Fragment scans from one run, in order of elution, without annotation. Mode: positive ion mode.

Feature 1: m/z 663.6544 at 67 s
dominant (50-100%): [551.2322	607.3112]
major (15-50%): [495.2309	549.2513	552.2388	608.2941]
minor (4-15%): [334.1974	336.1224	381.8369	449.2862	467.8363	496.0923	496.3710	497.2680	499.1155	553.3168	600.8656	626.0633	644.7679	646.5533]
trace (0-4%): [343.2405	344.0843	450.9285	528.0543	533.0818	545.5842	550.0720	551.4808	551.8376	573.6774	580.1759	589.2526	615.8878	616.4955	621.6782	627.0532]

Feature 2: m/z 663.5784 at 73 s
dominant (50-100%): [551.2881	607.3213]
major (15-50%): [495.2215	552.2319	608.3004]
minor (4-15%): [291.7404	334.0503	449.1471	496.1889	565.6165	598.6781	601.5935	606.9280	625.9034	641.6473	646.3552]
trace (0-4%): [335.0529	337.2390	342.9617	385.8366	432.8657	463.9304	497.2560	525.0844	549.9591	551.8046	553.2054	555.3036	575.8654	601.9032	603.9514	609.6190	618.7094	634.6805	644.5568	647.2082]

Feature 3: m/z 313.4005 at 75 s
dominant (50-100%): [109.0716	123.0857	237.1766	253.1162	257.1622	285.0224	295.0745	296.1712]
major (15-50%): [125.1032	131.0218	150.9910	187.1782	215.1468	228.2092	239.2408	239.9908	240.9906	255.0533	256.1781	267.1782	270.0889	271.2093	277.2717	279.1779	281.9923	283.2714	294.1004	295.7717	297.1698	297.7736]
minor (4-15%): [107.1342	110.9576	195.1784	221.2137	248.9589	296.3409]

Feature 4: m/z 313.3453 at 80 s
dominant (50-100%): [182.1153	211.0432	238.1470	267.1227	269.1167	295.0848	296.3000	297.9591]
major (15-50%): [111.0521	115.0218	121.0533	135.1777	139.1466	141.8694	145.0528	171.1154	173.1779	214.9280	221.2405	237.2726	250.9908	253.2086	257.1470	283.7096	296.9280]
minor (4-15%): [103.0834	112.9771	122.9294	124.0182	220.2365	228.0833	239.1107	265.9908	271.0839	276.9583	295.9536]

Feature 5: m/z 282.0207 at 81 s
dominant (50-100%): [180.0088	247.1171	263.2492	265.2169]
major (15-50%): [125.0992	132.9906	149.0719	163.1201	167.0528	177.0916	177.9923	179.0888	245.1315	246.8687	247.3022	254.9282	262.9969	264.7107]
minor (4-15%): [100.1139	110.1463	114.1142	126.0215	135.0820	138.0521	147.0837	165.0196	191.1779	197.0843	207.1778	219.0209	222.1467	223.0843	225.2091	246.0841	248.1772	282.0215]

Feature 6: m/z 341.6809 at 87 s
dominant (50-100%): [301.0228]
major (15-50%): [123.0900	127.0534	163.1461	178.9280	182.9905	198.8744	199.0112	210.1782	232.9593	239.9595	250.9658	253.0531	280.8338	282.2408	283.1169	291.7407	298.3356	311.0780	312.0303	312.1822	313.9625	316.9902	322.0273	323.1479	324.1279	325.2054]
minor (4-15%): [191.2081	201.1467	223.0215	234.9577	251.1199	262.9575	310.0834	326.8329	327.8645]

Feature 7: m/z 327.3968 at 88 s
dominant (50-100%): [199.0510	228.9906	271.1456	307.9960]
major (15-50%): [123.0846	185.9588	190.9706	199.9592	212.9906	233.2376	239.0837	240.9905	245.8969	247.0530	249.8655	256.1780	264.0530	280.0192	281.1781	288.7405	289.8434	291.9281	295.9753	298.1781	299.0217	310.1179	311.0542	312.8968]
minor (4-15%): [131.1455	219.2711	236.1158	285.2390	287.9582	295.1780	299.9649	311.8969]

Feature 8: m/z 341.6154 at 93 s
dominant (50-100%): [130.8968	165.1154	193.9280	232.9280	257.0222	258.0239	282.1780	296.3657	311.1469	315.1467	325.2718]
major (15-50%): [117.1469	133.0529	152.9905	173.0837	188.9279	198.9898	213.1775	229.1771	248.2717	250.1161	260.2096	264.9590	266.1782	277.8656	283.0023	285.3426	295.3030	322.0846	322.9142	323.1482]
minor (4-15%): [123.1402	194.8957	214.8345	236.0833	250.9274]

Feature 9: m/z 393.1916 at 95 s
dominant (50-100%): [268.1522]
major (15-50%): [114.0878	148.9886	149.8692	181.0516	251.2388	269.1936	279.0296	283.1497	295.2366	323.1788	332.0220	335.2415	350.9629	370.4012	375.2335	376.3201	377.3817]
minor (4-15%): [157.9906	199.2104	225.2713	226.0939	239.0843	250.9872	265.1194	267.1378	274.1467	278.0333	279.8974	297.0874	297.2945	357.1470	369.9909	374.0534	377.0638	378.8380]

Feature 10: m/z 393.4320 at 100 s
dominant (50-100%): [268.1078]
major (15-50%): [185.0798	239.1156	251.0773	261.1185	267.1131	308.1200	332.0531	335.2153	347.9283	356.0870	361.0394	370.0988	373.3044	375.8944	376.3811	377.2504	379.7039]
minor (4-15%): [135.0533	172.0228	172.9960	174.1464	182.1157	195.0170	223.0600	223.2091	269.1002	270.0842	271.3085	291.1750	309.0843	333.1205	343.1158	346.0529	372.4591	375.3030]

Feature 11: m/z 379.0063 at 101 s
dominant (50-100%): [157.1294	158.0529	159.1263	171.1115	253.1341]
major (15-50%): [181.9281	199.1967	206.0845	213.1020	223.1623	237.1466	244.0851	251.0934	252.1327	267.2444	271.1951	283.1780	287.8969	293.1916	294.9608	295.2131	312.8689	317.3657	322.3030	332.0403	334.2408	334.9005	337.1847	344.1159	345.3662	349.9591	360.0534	360.8968	362.2593	375.3657]
minor (4-15%): [141.0847]

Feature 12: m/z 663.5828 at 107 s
dominant (50-100%): [607.2869]
major (15-50%): [495.2484	551.2527	552.3447	608.3112]
minor (4-15%): [336.0411	338.1786	385.2101	444.9018	496.2021	549.2003	551.5975	611.0842	627.1154	638.9325	645.3885	646.1761	647.0551]
trace (0-4%): [217.9905	334.0530	381.9906	490.4967	492.9888	497.2405	552.4951	572.0614	572.6470	575.2094	606.4606	620.9234	622.4290	626.0842	644.7410	644.9753	655.4908	659.5222]

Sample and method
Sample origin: Fungi
Instrument: amaZon X
Preparation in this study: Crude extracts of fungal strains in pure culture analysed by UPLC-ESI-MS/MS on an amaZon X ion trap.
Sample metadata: material: crude extract of pure fungal culture; setting: root endosphere isolate; method: UPLC-ESI-MS/MS, amaZon X
Title: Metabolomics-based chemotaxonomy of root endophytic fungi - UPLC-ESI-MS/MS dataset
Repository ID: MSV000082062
